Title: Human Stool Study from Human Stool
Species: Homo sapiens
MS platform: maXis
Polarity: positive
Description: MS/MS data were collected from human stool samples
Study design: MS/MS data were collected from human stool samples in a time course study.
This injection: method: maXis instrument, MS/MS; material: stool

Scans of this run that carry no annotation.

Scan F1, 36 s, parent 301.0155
STRONG [above 50% of base peak]: 186.090	221.059. MEDIUM [10-50%]: 185.082	108.070	223.057	204.031	187.093	107.061	219.043. WEAK [below 10%]: 222.062	169.063	187.145	206.032	220.049	184.075	170.069	143.120.

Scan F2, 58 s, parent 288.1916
STRONG [above 50% of base peak]: 143.117. MEDIUM [10-50%]: 189.122	118.089	144.121	131.079	128.989	152.950	119.089	188.065	143.141	286.142	171.112	190.122	110.070	136.080	173.129	255.894	93.068	124.079	125.008	212.027	119.056	285.225	183.996. WEAK [below 10%]: 112.074	113.065	198.058	128.085	143.949	121.062	109.041	194.043	211.131	214.876	105.068	213.067.

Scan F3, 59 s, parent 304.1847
STRONG [above 50% of base peak]: 186.090	223.055. MEDIUM [10-50%]: 185.083	132.103	187.092	159.114	101.073	145.095	160.118	110.060	206.027	222.063	221.059	108.068	233.148	107.060	109.069	198.062	168.058	170.998	169.133	234.035	182.035	52.047	191.119	201.120	108.012	186.175	203.135	128.878	124.079. WEAK [below 10%]: 179.153	113.061	201.005	178.040	234.152.

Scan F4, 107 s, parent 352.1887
STRONG [above 50% of base peak]: 136.076. MEDIUM [10-50%]: 129.103	119.051	262.152	147.045	91.055	339.196	303.181	240.049	240.137	128.087	185.008	188.835	199.150	47.899	350.238	139.090	180.072	146.096	183.146	136.979	266.888	327.263	91.094	149.001	231.987	256.177	165.136	195.113	289.210	311.210	177.055	222.151	304.102	195.153	309.152.

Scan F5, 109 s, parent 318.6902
STRONG [above 50% of base peak]: 136.075. MEDIUM [10-50%]: 129.103	240.135	195.107	110.071	130.109	129.068	245.902	119.050	198.852	239.149. WEAK [below 10%]: 147.043	285.931	241.133	251.879	101.071	265.099	120.084	266.995	158.069	139.089	157.074	239.107	286.149	137.053	164.893	181.097	268.124	124.004	124.960	138.128	110.027	183.148	195.083	228.152	238.148.

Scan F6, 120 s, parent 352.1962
STRONG [above 50% of base peak]: 136.075. MEDIUM [10-50%]: 240.129	137.080	129.100	239.148	313.208	119.052	294.178	304.178	339.202	181.098	171.870	210.171	129.068	166.123	91.056	119.080	311.203	155.062	183.148	282.867. WEAK [below 10%]: 278.023	292.137	161.005	241.023	337.179	200.161	252.144	345.207	147.064	130.110	228.104	251.128	307.934	174.087	213.884.

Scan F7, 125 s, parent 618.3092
STRONG [above 50% of base peak]: 540.009	455.991. MEDIUM [10-50%]: 331.954	477.986	558.020	393.961	457.976	162.062	437.993	320.035	385.146	215.144	247.935	415.971	475.998	371.958	390.041	204.060	307.205	112.995	370.966	534.331	153.967	170.097	324.725	465.052	183.958	435.124	353.951	362.962	432.532	175.129	428.980	451.478	113.916	186.963.

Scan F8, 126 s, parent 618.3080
STRONG [above 50% of base peak]: 540.003	477.985	125.993	413.977	558.019. MEDIUM [10-50%]: 329.962	415.984	393.969	455.988	289.947	432.168	337.171	409.140	420.492	422.434	543.510	180.953	476.212	503.156	168.006	338.183	387.059	287.961	334.166	349.985	464.234	388.911	529.001	541.167	542.305	292.022	369.390	378.059	434.013	400.219	412.480.

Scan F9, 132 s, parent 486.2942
STRONG [above 50% of base peak]: 187.106. MEDIUM [10-50%]: 274.137	185.166	185.092	256.125	188.111	229.151	244.094	213.158	256.012	157.091	212.998	158.096	319.090	324.034	383.163	110.073	335.898	365.002	484.188	131.033	476.494	223.109	299.082	162.014	165.064	371.357	240.129	253.041	291.191	278.912	154.088	401.804. WEAK [below 10%]: 387.975	136.082	300.188.

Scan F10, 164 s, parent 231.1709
STRONG [above 50% of base peak]: 158.097	143.074. MEDIUM [10-50%]: 156.079	146.063	157.088	130.065	168.079	154.065	144.081	159.111	118.066	214.083	215.027	190.071	169.084	129.059	155.071. WEAK [below 10%]: 184.946	185.071	202.080	74.887	141.096	116.054	129.075	145.014	167.069	107.060	68.912	118.950	154.947	168.924	192.136	91.060	107.091	110.036	126.149.

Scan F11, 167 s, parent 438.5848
STRONG [above 50% of base peak]: 129.103. MEDIUM [10-50%]: 185.167	185.093	315.163	157.098	136.071	285.118	278.133	337.177	380.198	244.127	213.162	339.196	226.114	102.058	237.085	169.096	263.776	297.167	210.040	412.206	284.168	395.172	161.106	216.095	155.123	141.956	66.958	288.034	195.102	185.129	252.096	266.165	224.176	239.128	231.137.

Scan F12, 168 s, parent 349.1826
STRONG [above 50% of base peak]: 349.184. MEDIUM [10-50%]: 237.130	120.080	166.065	136.075	143.083	129.103	211.086	188.073	184.074	110.072	176.064	220.108	341.249	347.160	50.017	316.177	106.054	150.031	172.905	241.116	274.162	244.065	176.127	224.066	123.043	138.065	153.100	211.156	236.186	279.148	108.059	130.068	205.955	238.133	342.009.

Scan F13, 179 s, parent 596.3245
STRONG [above 50% of base peak]: 309.169. MEDIUM [10-50%]: 310.168	136.071. WEAK [below 10%]: 402.410	181.077	306.056	385.040	212.105	267.081	265.944	205.078	291.055	171.076	185.104	129.100	275.132	419.299	110.086	183.043	218.989	474.072	312.169	341.069	350.067	453.187	422.451	311.151	325.173	341.113	486.057	249.135	348.172	394.672	155.091	273.159	313.125.

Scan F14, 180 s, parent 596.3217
STRONG [above 50% of base peak]: 309.168. MEDIUM [10-50%]: 310.168	389.172	309.205	178.088	297.093	173.099	349.175	197.104	265.047	492.150	265.121	236.954	175.122	313.121	596.324	246.070	427.027	412.808	282.132	409.177	228.173	140.071	376.905	399.206	423.007	97.035	143.070	190.101	201.005	209.163	321.046	403.200	302.146	342.065	457.785.

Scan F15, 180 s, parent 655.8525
STRONG [above 50% of base peak]: 237.134	166.061	220.109. MEDIUM [10-50%]: 484.239	451.264	238.131	350.216	110.070	251.148	129.101	227.100	136.075	240.139	433.256	223.158	436.157	327.169	199.113	352.205	596.319	341.205	182.081	368.169	655.845	387.944	429.203	286.213	263.076	643.341	406.247	180.109	199.029	213.080	219.143	230.198	369.116.

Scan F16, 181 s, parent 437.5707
STRONG [above 50% of base peak]: 237.134	166.061. MEDIUM [10-50%]: 110.072	350.215	129.103	120.066	209.139	220.109	223.154	164.118	240.134	251.148	199.107	227.102	373.173	176.116	102.055	198.125	136.076	180.115	238.135	356.145	352.200	171.115	173.130. WEAK [below 10%]: 290.157	181.100	187.146	126.091	197.124	279.145	215.139	332.207	208.106	167.116	169.098.

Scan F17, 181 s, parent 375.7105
STRONG [above 50% of base peak]: 120.082. MEDIUM [10-50%]: 129.104	200.137	280.168	130.064	277.156	103.055	159.091	136.077	155.120	269.156	209.088	224.173	252.169	157.113	164.072	110.070	168.113	337.188	141.103	221.125	335.170	201.119	181.102	225.101	234.125	226.152	196.115	287.185	141.061	229.150	263.060	183.112	186.123	319.128	215.123.

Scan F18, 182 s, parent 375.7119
STRONG [above 50% of base peak]: 120.082. MEDIUM [10-50%]: 129.102	141.101	168.110	186.127	155.119	103.057	200.136	198.104	269.160	332.149	183.113	201.148	166.086	309.195	110.071	287.164	136.075	270.143	221.135	242.179	197.139	230.094	323.191	170.059	196.096	150.063	224.179	185.126	142.129	315.169	175.142	228.062	301.155	176.110	327.207.

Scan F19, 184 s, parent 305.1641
STRONG [above 50% of base peak]: 129.102	173.128. MEDIUM [10-50%]: 209.090	184.108	120.081	226.122	244.128	130.103	104.060	174.134	132.081	277.151	186.130	126.091	128.105	111.090	139.087	183.113	210.090	178.005	133.098	166.090	195.005. WEAK [below 10%]: 130.065	166.974	294.175	167.086	185.105	148.024	180.111	258.155	164.064	162.063	245.114	262.146	111.112.

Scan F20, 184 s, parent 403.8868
STRONG [above 50% of base peak]: 120.081	237.134	129.103	166.060	110.072. MEDIUM [10-50%]: 220.107	240.135	223.155	191.119	209.138	230.147	103.054	173.128	316.177	152.107	251.153	203.132	143.118	362.179	350.220	222.134	122.072	352.196	192.117	130.067	164.117	227.102	119.081	130.107	186.125	131.082	135.089	138.064	195.083	102.055	258.146.

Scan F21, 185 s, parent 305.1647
STRONG [above 50% of base peak]: 129.102. MEDIUM [10-50%]: 173.127	209.091	120.081	184.108	226.116	128.107	130.104	294.182	139.087. WEAK [below 10%]: 210.073	183.110	244.129	126.092	174.132	185.108	159.090	184.983	166.093	227.120	199.122	198.123	166.975	208.109	155.118	156.109	246.111	305.169	163.086	132.081	152.029	239.100	164.070	157.096	238.998	167.083.

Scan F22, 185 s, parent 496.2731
STRONG [above 50% of base peak]: 110.071. MEDIUM [10-50%]: 215.141	251.148	129.103	136.076	166.061	209.103	369.255	157.059	453.228	329.159	211.151	181.108	484.283	479.769	164.077	295.198	357.112	479.279	208.109	203.066	285.009	234.123	235.118	270.191	451.524	334.198	131.082	373.135	398.304	328.156	353.152	98.062	182.099	209.065	267.040.

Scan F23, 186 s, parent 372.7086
STRONG [above 50% of base peak]: 110.072. MEDIUM [10-50%]: 120.081	129.102	209.105	181.107	166.060	141.100	201.121	115.051	156.077	200.141	95.064	138.066	225.163	115.086	253.166	266.161	111.074	173.129	131.083. WEAK [below 10%]: 227.113	233.138	112.087	270.186	157.060	319.210	183.116	132.078	207.066	159.091	176.105	221.133	210.110	252.170	255.141	129.070.

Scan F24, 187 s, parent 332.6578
STRONG [above 50% of base peak]: 136.075	156.077. MEDIUM [10-50%]: 110.071	120.082	174.091	237.123	253.128	235.120	135.066	129.102	254.115	146.059	239.120	107.048	157.080	247.090	192.101	210.108	236.128	191.118	110.006	122.066	140.969. WEAK [below 10%]: 175.084	238.121	119.067	203.118	101.075	219.120	287.148	171.156	176.106	283.141	118.069	143.070	203.052.

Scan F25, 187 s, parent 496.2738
STRONG [above 50% of base peak]: 110.071. MEDIUM [10-50%]: 136.075	181.109	166.057	284.149	203.066	251.149	254.094	111.074	289.064	120.083	366.185	215.135	175.069	209.100	266.170	470.296	224.157	239.993	371.199	233.145	189.997	297.076	113.978	338.088	302.042	445.169	484.272	197.151	146.106	318.123	382.672	404.186	253.175	337.151	343.014.

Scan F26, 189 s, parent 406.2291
STRONG [above 50% of base peak]: 129.102	120.079	173.130	136.076. MEDIUM [10-50%]: 110.076	116.073	351.159	166.089	350.214	143.123	187.103	240.133	155.118	171.113	140.069	216.133	188.069	281.128	164.069	277.110	197.125	266.183	230.152	283.124	114.052	166.057	198.126	209.094	292.179	120.102	155.083	281.151	191.117	239.068	108.091	361.242.

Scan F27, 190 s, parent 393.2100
STRONG [above 50% of base peak]: 393.209. MEDIUM [10-50%]: 120.081. WEAK [below 10%]: 110.072	277.130	159.089	129.102	147.044	136.074	201.122	263.132	279.129	211.088	239.115	278.126	182.122	212.105	103.055	347.192	192.078	233.126	391.189	167.089	307.136	266.164	139.050	303.180	225.100	116.073	195.090	98.952	226.130	91.066	127.095	170.062	303.132	200.137.

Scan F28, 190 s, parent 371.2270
STRONG [above 50% of base peak]: 110.072. MEDIUM [10-50%]: 120.079	129.103	141.104	181.108	169.091	209.105	273.128	253.166	125.114	136.086	121.087	176.106	223.160	175.072	276.145	111.070	157.059	229.159	169.130	132.083	196.143	233.133	310.149	214.109	166.058	165.116	266.155	255.141	259.150	322.199	112.042	182.104	167.058	216.102	280.089.

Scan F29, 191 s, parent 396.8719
STRONG [above 50% of base peak]: 120.081. MEDIUM [10-50%]: 201.124	110.071	103.055	225.098	195.088	282.120. WEAK [below 10%]: 197.104	129.103	147.115	394.216	121.084	198.089	101.071	167.093	208.071	183.112	130.087	351.139	216.094	264.106	235.106	246.181	353.155	179.090	217.097	202.123	141.100	156.102	395.218	111.076	148.115	229.118	182.131	152.083	233.122.

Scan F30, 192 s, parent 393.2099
STRONG [above 50% of base peak]: 393.209. MEDIUM [10-50%]: 120.081	110.072. WEAK [below 10%]: 201.122	282.120	103.054	225.096	129.101	156.100	195.087	246.100	277.130	167.093	183.112	166.060	130.085	136.076	351.138	198.089	185.164	233.132	267.177	197.103	101.073	213.092	117.064	229.111	116.075	353.152	173.127	217.096	354.212	280.131	200.101	310.111	182.108.

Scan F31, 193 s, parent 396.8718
STRONG [above 50% of base peak]: 120.081. MEDIUM [10-50%]: 201.123	110.072	225.098	103.057	197.103	282.117	147.114. WEAK [below 10%]: 129.103	195.088	121.084	183.114	167.091	229.117	226.098	246.179	353.159	130.086	179.091	202.127	208.071	166.060	287.130	237.126	264.109	146.096	394.215	198.091	138.094	344.156	235.107	215.114	233.125	136.073	145.062	200.104.

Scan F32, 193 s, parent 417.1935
STRONG [above 50% of base peak]: 120.081. MEDIUM [10-50%]: 110.072	225.098	167.091	282.117	371.161	217.095. WEAK [below 10%]: 197.103	201.126	195.086	122.073	235.111	215.140	103.056	187.143	129.106	320.172	166.061	256.098	338.178	405.164	302.160	353.159	179.092	263.114	121.088	264.113	266.125	180.071	233.142	246.099	173.129	229.119	234.109	377.213	209.093.

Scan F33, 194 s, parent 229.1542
STRONG [above 50% of base peak]: 181.075. MEDIUM [10-50%]: 199.085	154.063	140.053	103.057	158.098	132.046	146.048	200.089	193.103	147.998	193.924	124.021	198.069	182.076	168.102	120.084	132.080	148.089	168.945	215.103. WEAK [below 10%]: 138.016	151.980	146.931	185.967	134.063	142.956	150.090	168.076	180.074	196.956	165.051	166.026	207.943	226.866	117.929.

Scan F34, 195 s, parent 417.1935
STRONG [above 50% of base peak]: 120.082. MEDIUM [10-50%]: 110.073	201.123	225.098	197.105	195.090	371.165. WEAK [below 10%]: 208.072	217.094	235.108	282.120	121.084	207.083	264.109	167.093	353.224	143.119	111.078	136.077	171.152	292.120	93.069	141.105	166.060	263.102	187.074	183.114	127.050	366.171	180.096	229.157	179.096	285.131	170.064	155.075	169.060.

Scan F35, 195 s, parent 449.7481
STRONG [above 50% of base peak]: 129.102. MEDIUM [10-50%]: 216.138	185.166	171.077	213.161	293.153	161.092	317.178	189.084	110.070	136.078	141.071	255.142	116.072	143.082	235.118	173.131	183.110	187.144	270.143	181.093	198.123	147.111	260.077	273.087	165.054	85.004	98.063	187.102	128.113	215.140	159.114	397.220	309.152	145.134	448.181.

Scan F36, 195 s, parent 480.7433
STRONG [above 50% of base peak]: 215.141	129.103	187.088. MEDIUM [10-50%]: 216.143	230.127	99.055	171.110	159.091	160.095	359.140	304.125	384.187	110.067	119.050	200.140	185.103	212.100	136.078	479.208	290.118	142.089	300.135	272.148	315.162	120.081	208.126	226.121	223.144	453.206	152.054	366.211	352.156	425.213	54.939	165.086	218.099.

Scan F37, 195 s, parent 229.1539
STRONG [above 50% of base peak]: 181.075	154.066. MEDIUM [10-50%]: 199.087	155.069	182.079	200.090. WEAK [below 10%]: 153.056	180.067	179.062	127.052	183.084	198.068	210.061	196.087	134.068	143.066	104.856	189.031	204.211	129.084	172.086	146.068	190.033	216.075	136.988	214.098	227.101	151.082	184.055	197.090	67.993	156.069	174.906	189.083	181.024	222.160.

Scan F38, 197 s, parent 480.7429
STRONG [above 50% of base peak]: 215.138. MEDIUM [10-50%]: 129.103	187.084	230.127	132.081	159.093	170.060	120.081	203.066	171.112	169.128	185.088	439.253	461.241	169.085	130.103	280.131	343.166	183.108	256.091	137.062	471.212	241.131	402.196	110.072	136.073	155.120	158.082	258.118	297.150	343.124	99.058	298.148. WEAK [below 10%]: 259.118	414.210	316.183.

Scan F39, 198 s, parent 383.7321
STRONG [above 50% of base peak]: 110.071. MEDIUM [10-50%]: 255.105	129.104	178.134	223.157	208.141	229.155	251.146	230.112	215.138	111.074	368.192	191.103	331.206	119.051	185.131	288.193	225.170	136.074	164.069	356.061	133.059	229.111	295.193	140.081	345.223	354.136	225.105	193.100	112.090	332.697	116.063	213.794	159.040	242.015	306.112.

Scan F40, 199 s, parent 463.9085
STRONG [above 50% of base peak]: 215.140	110.073	253.163. MEDIUM [10-50%]: 159.092	199.105	270.189	129.102	227.101	454.242	120.081	112.087	455.236	203.103	157.058	221.101	350.147	216.141	115.087	231.114	236.137	378.138	354.675	111.071	211.111	298.146	132.081	225.122	295.103	136.079	459.223	113.071	382.209	155.082	316.176	250.121	186.109.
